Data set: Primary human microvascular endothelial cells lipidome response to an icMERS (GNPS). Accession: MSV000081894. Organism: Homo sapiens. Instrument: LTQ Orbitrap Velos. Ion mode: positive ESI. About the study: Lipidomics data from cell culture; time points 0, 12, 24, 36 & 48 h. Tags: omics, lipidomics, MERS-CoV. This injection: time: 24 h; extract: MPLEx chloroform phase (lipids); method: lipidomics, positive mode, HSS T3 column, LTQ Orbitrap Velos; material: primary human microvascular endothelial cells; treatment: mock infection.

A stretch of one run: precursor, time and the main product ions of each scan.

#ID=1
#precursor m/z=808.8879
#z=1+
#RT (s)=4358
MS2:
537.6476: 4.0%
753.7841: 7.6%
772.9970: 17.5%
773.9742: 24.0%
790.1668: 8.1%
791.0104: 100.0%
791.9543: 12.8%

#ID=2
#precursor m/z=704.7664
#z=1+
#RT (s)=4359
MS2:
184.1179: 4.1%
284.2522: 42.5%
312.2956: 5.1%
326.3070: 5.5%
340.3523: 52.4%
380.4598: 8.4%
668.8702: 6.0%
669.7893: 13.4%
685.8970: 5.6%
686.7648: 48.9%
687.7650: 100.0%

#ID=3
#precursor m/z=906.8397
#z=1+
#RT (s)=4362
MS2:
550.5617: 7.2%
551.6213: 5.6%
577.5708: 16.9%
578.5756: 42.8%
579.5526: 40.2%
603.6147: 9.4%
604.6512: 32.3%
605.6453: 60.4%
606.6034: 92.9%
607.5331: 100.0%
631.6336: 6.6%
632.6017: 27.0%
633.5910: 34.2%
634.6222: 6.8%
635.6125: 7.8%
660.6446: 7.6%
661.6341: 11.4%
889.0959: 5.0%
889.8885: 34.4%

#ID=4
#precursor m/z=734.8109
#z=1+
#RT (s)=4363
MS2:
184.0770: 7.9%
536.7862: 7.9%
646.8307: 4.9%
650.7817: 4.7%
715.8303: 7.5%
717.0419: 36.4%
717.8703: 100.0%

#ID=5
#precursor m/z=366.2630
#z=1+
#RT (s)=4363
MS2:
109.1191: 6.5%
182.8188: 5.3%
197.0599: 100.0%
219.8205: 5.6%
325.0722: 6.0%
366.2624: 20.5%

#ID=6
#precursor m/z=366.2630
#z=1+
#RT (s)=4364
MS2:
171.1902: 6.1%
179.2089: 4.6%
195.2388: 10.7%
210.1954: 5.2%
212.2492: 8.4%
233.0122: 6.3%
236.1683: 14.3%
245.2767: 5.8%
250.2426: 4.8%
279.3008: 14.9%
290.3156: 8.4%
292.3153: 5.9%
308.1743: 14.6%
309.1244: 40.6%
310.2713: 18.8%
311.2721: 11.0%
321.1808: 9.3%
325.0954: 6.4%
330.2888: 5.2%
340.1705: 11.8%
348.2931: 100.0%
349.3297: 57.1%

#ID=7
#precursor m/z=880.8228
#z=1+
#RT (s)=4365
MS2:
524.5606: 5.3%
551.6424: 13.0%
552.5904: 14.1%
553.5886: 13.1%
577.7547: 21.7%
578.7251: 67.9%
579.6573: 98.7%
580.6196: 66.8%
581.5856: 69.8%
605.7106: 18.9%
606.7034: 70.4%
607.6379: 100.0%
634.7438: 6.2%
635.7226: 9.2%
863.9353: 17.0%

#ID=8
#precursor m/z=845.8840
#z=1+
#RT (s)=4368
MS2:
537.6379: 19.3%
593.3907: 5.8%
660.7072: 8.7%
790.1268: 5.0%
809.9087: 14.8%
810.9368: 13.5%
827.9558: 72.0%
828.9518: 100.0%

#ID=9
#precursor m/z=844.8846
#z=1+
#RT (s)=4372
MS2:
536.6973: 31.5%
659.7197: 15.2%
784.9908: 5.2%
786.9926: 4.4%
788.9702: 16.3%
798.9749: 4.3%
808.9775: 7.0%
810.0641: 21.2%
813.0384: 5.3%
827.0031: 73.1%
827.9764: 100.0%

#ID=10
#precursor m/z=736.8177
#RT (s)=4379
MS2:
356.4016: 11.3%
371.3496: 4.1%
680.8535: 7.8%
717.8402: 4.2%
718.9387: 20.1%
719.7971: 100.0%
736.8204: 22.1%

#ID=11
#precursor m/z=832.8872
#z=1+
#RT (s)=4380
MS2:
184.0736: 100.0%
267.2686: 5.6%
548.5756: 5.9%

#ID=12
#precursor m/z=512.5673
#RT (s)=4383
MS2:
356.3893: 20.5%
357.3922: 95.8%
358.3954: 100.0%

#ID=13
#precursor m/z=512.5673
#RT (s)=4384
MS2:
357.4311: 91.7%
358.3858: 100.0%

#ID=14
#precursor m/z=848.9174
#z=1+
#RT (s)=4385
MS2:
521.5181: 6.1%
549.5005: 55.1%
551.5227: 17.4%
563.6301: 4.2%
575.5881: 48.9%
577.5463: 55.9%
603.5577: 12.8%
773.1291: 6.2%
773.9972: 4.6%
786.0891: 5.7%
792.8724: 4.7%
793.9534: 4.2%
795.8096: 23.9%
813.8893: 78.0%
831.0410: 56.8%
831.9348: 100.0%

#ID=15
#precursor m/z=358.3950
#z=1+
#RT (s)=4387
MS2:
339.4475: 100.0%
340.4192: 49.4%

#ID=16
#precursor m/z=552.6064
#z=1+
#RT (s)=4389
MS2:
272.3054: 100.0%
282.3165: 14.1%
296.3476: 35.5%
300.2995: 8.0%
338.4124: 15.9%
356.4406: 18.7%
478.5458: 4.7%
496.5699: 14.9%
534.6317: 54.9%
535.6231: 18.0%

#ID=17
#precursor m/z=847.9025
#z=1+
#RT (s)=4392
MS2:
381.2491: 4.1%
494.5268: 4.5%
548.6830: 10.4%
550.6467: 4.1%
563.6846: 6.1%
575.7916: 4.3%
576.5543: 10.4%
581.7962: 4.1%
662.7864: 6.0%
791.9538: 7.0%
795.0540: 5.8%
812.1881: 8.2%
812.9899: 68.6%
829.8807: 62.4%
830.9328: 100.0%

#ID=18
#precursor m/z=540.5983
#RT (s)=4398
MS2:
300.3263: 43.5%
301.3296: 100.0%
302.3328: 60.1%
329.3612: 5.7%
330.3647: 5.1%
338.3766: 4.0%
339.3819: 13.2%
340.3851: 9.5%
540.6006: 14.1%

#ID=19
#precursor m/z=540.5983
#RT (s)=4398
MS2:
302.3283: 100.0%
338.4123: 4.5%

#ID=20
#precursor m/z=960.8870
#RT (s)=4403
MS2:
576.5760: 5.3%
577.5746: 4.8%
578.5714: 4.4%
603.6302: 19.9%
604.5900: 53.8%
605.5727: 40.6%
631.6309: 48.9%
632.6363: 85.9%
633.6048: 74.5%
658.6971: 5.3%
659.6938: 32.1%
660.6807: 100.0%
661.6464: 94.4%
686.6772: 5.8%
687.6862: 17.5%
688.6597: 44.0%
689.6733: 48.7%
925.7971: 15.4%
943.0695: 28.9%
943.9193: 87.6%

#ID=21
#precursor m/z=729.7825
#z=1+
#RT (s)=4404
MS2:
165.1661: 5.8%
337.3883: 7.9%
365.4476: 5.5%
379.4371: 8.0%
393.4448: 7.2%
407.4837: 6.7%
421.4487: 8.9%
435.5062: 10.5%
463.5541: 11.7%
519.6254: 12.6%
533.6559: 10.5%
547.6078: 13.0%
561.6893: 14.1%
575.6675: 10.1%
589.7213: 13.7%
603.7493: 12.0%
617.8502: 12.0%
631.8133: 14.5%
645.8953: 13.2%
659.9114: 13.0%
673.8541: 15.1%
711.8481: 100.0%

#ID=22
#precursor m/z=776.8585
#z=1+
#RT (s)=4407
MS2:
370.3774: 5.3%
757.8967: 4.1%
758.9268: 28.0%
759.8710: 100.0%

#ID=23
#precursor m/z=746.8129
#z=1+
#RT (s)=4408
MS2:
184.0208: 4.5%
284.3434: 4.5%
340.3500: 8.5%
605.5415: 13.6%
710.8787: 4.9%
711.8624: 17.1%
728.9121: 39.6%
729.8627: 100.0%

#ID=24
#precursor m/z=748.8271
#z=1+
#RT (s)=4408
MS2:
356.3685: 25.5%
730.2438: 6.7%
731.0234: 22.6%
731.8339: 100.0%

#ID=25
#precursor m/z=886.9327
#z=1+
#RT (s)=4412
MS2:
602.6473: 6.7%
826.9938: 5.7%
830.9017: 12.9%
833.9712: 5.2%
850.9879: 9.6%
852.0074: 21.0%
868.0628: 4.1%
868.9971: 64.8%
869.9395: 100.0%

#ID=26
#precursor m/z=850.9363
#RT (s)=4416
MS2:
201.0993: 18.5%
202.1625: 5.6%
549.5305: 7.9%
551.5250: 38.5%
563.5143: 4.2%
577.5569: 61.3%
579.5338: 10.6%
605.6676: 6.7%
801.9348: 4.3%
814.9376: 10.2%
815.9786: 23.3%
832.9466: 100.0%
833.9419: 40.7%

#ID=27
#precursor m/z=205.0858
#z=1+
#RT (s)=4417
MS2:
111.9448: 89.4%
123.0773: 90.7%
154.8039: 85.7%
168.8835: 100.0%
198.8866: 89.0%

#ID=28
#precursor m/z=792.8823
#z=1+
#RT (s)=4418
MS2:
507.5702: 1.5%
521.5859: 1.7%
534.5990: 11.2%
535.6016: 26.1%
536.6057: 6.4%
539.5960: 2.2%
563.6332: 2.3%
773.8689: 12.0%
774.8727: 4.2%
792.8815: 100.0%

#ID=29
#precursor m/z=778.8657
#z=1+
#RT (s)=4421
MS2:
356.3869: 12.1%
371.3679: 6.8%
372.4099: 5.5%
743.6377: 4.3%
759.8699: 5.3%
761.0513: 31.3%
761.8653: 100.0%

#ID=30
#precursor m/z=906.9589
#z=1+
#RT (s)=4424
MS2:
551.4628: 4.5%
577.5175: 9.2%
579.6111: 11.5%
604.8732: 7.1%
605.6192: 100.0%
606.6382: 8.3%
607.5953: 47.3%
633.6097: 23.9%
635.6369: 16.5%
661.6394: 7.2%
663.6621: 6.6%
841.9506: 5.9%
854.0656: 6.3%
872.0295: 6.8%
889.0654: 18.4%
889.8932: 11.1%
906.9703: 24.1%

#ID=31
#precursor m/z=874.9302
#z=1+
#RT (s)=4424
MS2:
821.9290: 12.9%
839.9191: 100.0%
856.9785: 11.8%
857.9267: 25.8%

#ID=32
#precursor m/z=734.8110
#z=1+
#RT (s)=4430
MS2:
97.1007: 6.7%
184.0735: 100.0%
338.3787: 8.5%
354.3722: 9.5%
356.3886: 31.6%
580.6044: 4.4%
688.7682: 6.3%
734.8133: 26.7%

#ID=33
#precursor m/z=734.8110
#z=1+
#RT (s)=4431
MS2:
184.0647: 8.1%
356.3985: 13.0%
580.7596: 4.4%
688.9191: 6.7%
716.9988: 17.6%
717.8102: 100.0%

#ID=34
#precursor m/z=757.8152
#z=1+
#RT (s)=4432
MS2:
365.4049: 6.2%
407.4103: 6.0%
435.4528: 7.9%
463.5002: 7.4%
477.4796: 7.9%
491.5112: 8.3%
505.4703: 8.6%
519.5419: 9.4%
533.5720: 9.1%
547.6683: 10.9%
561.6533: 11.3%
575.5917: 9.4%
589.7020: 15.2%
603.6519: 14.3%
617.6823: 8.9%
631.6369: 11.6%
645.7592: 12.8%
659.6686: 8.9%
673.6902: 13.2%
687.8331: 11.2%
701.8280: 6.6%
739.8034: 100.0%

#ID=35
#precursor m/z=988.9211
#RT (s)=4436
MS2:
603.6137: 6.8%
604.5875: 19.7%
605.5878: 17.4%
631.6910: 15.7%
632.6487: 47.5%
633.6303: 54.2%
659.7112: 44.3%
660.6925: 65.4%
661.6606: 87.0%
687.7841: 21.4%
688.7563: 73.5%
689.7060: 100.0%
715.7380: 8.2%
716.7311: 18.0%
717.7099: 27.7%
954.0665: 4.8%
971.9222: 72.1%

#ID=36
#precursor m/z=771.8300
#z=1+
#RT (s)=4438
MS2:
337.4158: 5.1%
407.4818: 6.9%
463.5655: 7.0%
477.5391: 11.3%
491.5438: 9.0%
516.6770: 4.5%
519.6266: 10.2%
533.6140: 9.3%
547.6209: 11.2%
561.7489: 13.9%
575.6884: 10.5%
589.7413: 14.6%
603.7982: 10.3%
617.7545: 9.6%
631.8105: 10.1%
645.7897: 14.2%
659.8719: 14.2%
673.8250: 14.0%
687.8898: 12.9%
701.9744: 13.6%
715.8875: 13.4%
753.8986: 100.0%

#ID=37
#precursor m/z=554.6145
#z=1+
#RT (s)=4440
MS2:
282.3165: 5.2%
283.3194: 9.2%
284.3240: 4.0%
296.3317: 16.3%
297.3348: 25.3%
298.3374: 4.4%
301.3288: 2.7%
339.3798: 3.5%
340.3829: 2.4%
353.3969: 2.7%
356.3893: 13.7%
357.3922: 49.5%
358.3954: 43.3%
535.6015: 13.9%
536.6045: 6.0%
554.6153: 100.0%

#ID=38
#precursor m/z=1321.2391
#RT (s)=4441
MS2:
596.8010: 8.6%
605.4684: 7.5%
666.5550: 17.3%
692.7900: 8.2%
693.7576: 17.5%
694.6176: 40.0%
695.5790: 17.9%
696.7152: 7.5%
736.7153: 10.5%
899.1202: 7.4%
944.0239: 7.2%
1066.0948: 6.8%
1067.8325: 9.2%
1069.7229: 9.1%
1261.4827: 9.0%
1262.4120: 7.2%
1263.2048: 13.0%
1276.5320: 10.4%
1285.4318: 11.8%
1291.9098: 16.4%
1302.3820: 13.3%
1303.2771: 100.0%

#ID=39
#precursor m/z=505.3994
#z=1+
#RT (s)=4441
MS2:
108.9348: 8.2%
151.1882: 14.5%
221.2408: 7.4%
259.3052: 7.8%
268.2452: 8.8%
283.0210: 6.5%
295.7168: 6.8%
337.3454: 7.8%
339.0279: 11.1%
379.2931: 6.8%
381.4343: 8.4%
393.3668: 11.2%
431.4496: 6.4%
447.4561: 18.0%
459.3025: 9.2%
461.1739: 6.6%
475.6593: 6.6%
477.5300: 6.0%
486.4707: 10.2%
487.4133: 100.0%
495.6051: 7.3%
497.2368: 28.9%

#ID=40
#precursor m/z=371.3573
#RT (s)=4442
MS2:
147.1536: 29.4%
148.1868: 40.5%
149.1790: 30.5%
162.1671: 48.6%
163.1328: 25.4%
189.2019: 27.4%
204.2026: 46.1%
205.2178: 32.1%
230.2212: 38.8%
234.2297: 60.9%
235.2859: 32.0%
243.2581: 35.3%
244.2404: 100.0%
245.2508: 77.8%
248.2730: 26.7%
258.2696: 49.6%
259.2895: 55.5%
260.2827: 59.1%
261.2823: 47.3%
287.2670: 29.6%
288.3049: 53.2%
289.3105: 45.5%

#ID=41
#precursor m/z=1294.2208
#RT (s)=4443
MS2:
666.5801: 26.1%
831.4343: 11.4%
1039.7812: 43.6%
1040.7164: 18.2%
1041.9366: 70.9%
1042.7976: 97.5%
1060.0568: 11.7%
1060.8971: 21.6%
1082.8170: 21.7%
1083.8319: 15.6%
1084.8848: 11.0%
1097.9087: 17.1%
1105.2946: 11.9%
1111.8638: 16.5%
1113.1832: 11.0%
1176.8069: 10.9%
1234.4181: 24.3%
1258.2791: 56.6%
1259.3983: 15.3%
1275.4374: 30.9%
1276.3459: 100.0%
1277.5573: 14.3%

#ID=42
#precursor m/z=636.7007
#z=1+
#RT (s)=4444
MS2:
324.4171: 18.5%
352.4706: 18.6%
618.7934: 100.0%
619.7764: 31.9%

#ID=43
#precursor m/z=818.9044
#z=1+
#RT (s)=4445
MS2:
506.6899: 14.8%
534.7121: 15.8%
562.7431: 44.9%
563.7369: 7.9%
590.7962: 16.5%
801.0732: 100.0%
802.0399: 34.2%

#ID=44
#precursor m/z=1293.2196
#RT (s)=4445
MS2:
611.4542: 8.5%
666.7039: 29.0%
680.6724: 18.2%
708.7623: 18.9%
815.0929: 7.9%
947.1619: 11.3%
1040.2594: 33.4%
1042.0685: 43.3%
1059.9341: 15.0%
1082.0643: 10.3%
1110.0663: 8.7%
1233.4750: 25.2%
1235.4827: 11.9%
1237.3651: 8.0%
1238.4082: 7.3%
1246.8984: 11.2%
1247.6636: 8.2%
1263.4181: 7.9%
1264.1530: 7.9%
1274.7947: 19.8%
1275.6086: 100.0%
1288.0657: 8.3%

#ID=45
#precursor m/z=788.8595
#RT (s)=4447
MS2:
184.0478: 11.4%
284.3275: 7.1%
753.8633: 17.3%
770.0175: 9.8%
770.9314: 45.5%
771.8894: 100.0%

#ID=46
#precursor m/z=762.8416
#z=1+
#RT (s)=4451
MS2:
125.0000: 5.1%
184.0736: 100.0%
185.0769: 10.6%
186.0772: 4.1%
258.2797: 5.1%
282.3138: 4.6%
296.3312: 7.1%
300.3266: 31.2%
338.3775: 10.1%
354.3742: 4.4%
356.3895: 18.4%
506.5706: 12.4%
534.6011: 10.6%
744.8381: 8.9%
762.8420: 95.1%

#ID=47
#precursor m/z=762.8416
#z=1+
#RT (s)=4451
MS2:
184.0292: 12.0%
300.3220: 14.4%
356.3141: 7.4%
524.5298: 8.3%
534.6691: 5.3%
590.7471: 10.0%
608.7490: 9.2%
690.7896: 4.9%
716.8387: 7.1%
728.8673: 5.0%
744.8195: 41.6%
745.8132: 100.0%

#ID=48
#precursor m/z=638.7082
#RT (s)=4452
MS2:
619.8458: 100.0%
620.8343: 36.0%

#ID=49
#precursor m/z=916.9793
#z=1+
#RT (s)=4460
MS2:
864.0055: 15.3%
881.0762: 4.6%
882.0538: 100.0%
899.1135: 12.3%
900.0676: 24.5%

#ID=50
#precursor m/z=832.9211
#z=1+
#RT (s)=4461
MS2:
124.9996: 0.9%
184.0735: 14.9%
282.3159: 2.1%
296.3312: 2.6%
300.3269: 0.7%
352.3936: 2.2%
506.5691: 1.1%
520.5815: 13.8%
524.5764: 1.4%
534.5969: 2.4%
548.6138: 2.5%
562.6285: 2.4%
576.6444: 18.2%
577.6508: 0.8%
580.6393: 1.6%
590.6595: 12.3%
594.6522: 1.0%
604.6763: 0.8%
618.6893: 1.3%
814.9115: 15.3%
815.9158: 1.3%
832.9208: 100.0%

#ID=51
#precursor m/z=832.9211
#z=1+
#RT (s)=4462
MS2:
184.0871: 7.4%
342.3643: 6.0%
520.7032: 14.8%
548.7377: 5.9%
562.7040: 4.4%
576.7547: 20.0%
577.7623: 5.5%
590.7951: 15.4%
591.8474: 4.2%
734.9800: 4.7%
798.1171: 5.5%
814.1946: 4.6%
815.0812: 89.1%
816.0130: 100.0%

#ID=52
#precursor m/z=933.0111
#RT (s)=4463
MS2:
577.5956: 9.9%
605.6856: 14.0%
631.7176: 6.5%
633.6951: 13.1%
659.7397: 9.3%
661.7750: 4.7%
687.8112: 6.1%
857.1122: 4.6%
858.0726: 4.1%
880.0762: 29.8%
898.0650: 93.7%
914.3162: 8.2%
915.2112: 40.9%
916.2027: 100.0%

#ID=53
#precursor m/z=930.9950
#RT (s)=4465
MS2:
241.2180: 4.6%
283.2450: 5.9%
297.3234: 4.6%
311.3670: 9.2%
325.2675: 6.8%
339.3817: 5.9%
367.4088: 5.0%
603.6764: 9.0%
605.6960: 4.0%
619.5213: 5.1%
631.7578: 15.5%
659.6797: 4.9%
717.6538: 4.0%
878.0613: 6.8%
895.3744: 9.1%
896.0729: 59.3%
912.2815: 13.2%
913.2775: 70.7%
914.0600: 100.0%

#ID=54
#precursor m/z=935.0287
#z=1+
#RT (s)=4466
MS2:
899.1198: 11.0%
900.0314: 12.6%
916.1063: 6.9%
917.0669: 100.0%
918.0306: 9.6%

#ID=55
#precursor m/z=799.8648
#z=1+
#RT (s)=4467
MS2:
449.4929: 6.9%
477.5187: 6.5%
491.5739: 6.8%
505.5253: 7.7%
519.5902: 8.9%
533.4646: 9.2%
547.5732: 9.1%
561.6833: 10.8%
575.7043: 9.1%
589.6000: 7.6%
603.7048: 12.1%
617.7596: 7.7%
631.7748: 10.6%
645.6959: 11.5%
659.7070: 7.1%
673.7017: 10.6%
687.7446: 9.9%
701.7974: 6.8%
715.8198: 11.6%
729.9095: 9.6%
743.8552: 7.4%
781.8379: 100.0%

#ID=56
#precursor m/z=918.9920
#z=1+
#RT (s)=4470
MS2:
866.0535: 16.7%
884.0262: 100.0%
901.2568: 15.2%
902.1019: 46.3%

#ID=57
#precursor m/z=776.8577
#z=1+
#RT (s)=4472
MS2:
272.2463: 10.2%
300.3317: 25.9%
356.3918: 10.8%
758.3159: 4.8%
759.1230: 40.0%
759.8790: 100.0%

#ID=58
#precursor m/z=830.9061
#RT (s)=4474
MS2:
184.0499: 6.9%
732.9117: 18.3%
795.9662: 10.2%
812.9721: 43.5%
813.9450: 100.0%

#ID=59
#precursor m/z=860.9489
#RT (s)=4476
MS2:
577.6849: 5.0%
650.8896: 14.4%
826.1392: 7.1%
842.1960: 8.5%
843.1650: 49.9%
844.0405: 100.0%

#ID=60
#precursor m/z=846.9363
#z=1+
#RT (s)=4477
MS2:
534.5992: 4.0%
535.6019: 1.6%
562.6305: 0.6%
576.6464: 0.6%
590.6616: 7.8%
591.6652: 3.3%
592.6688: 0.5%
594.6567: 0.7%
828.9295: 3.7%
829.9320: 2.5%
830.9358: 0.6%
846.9390: 100.0%
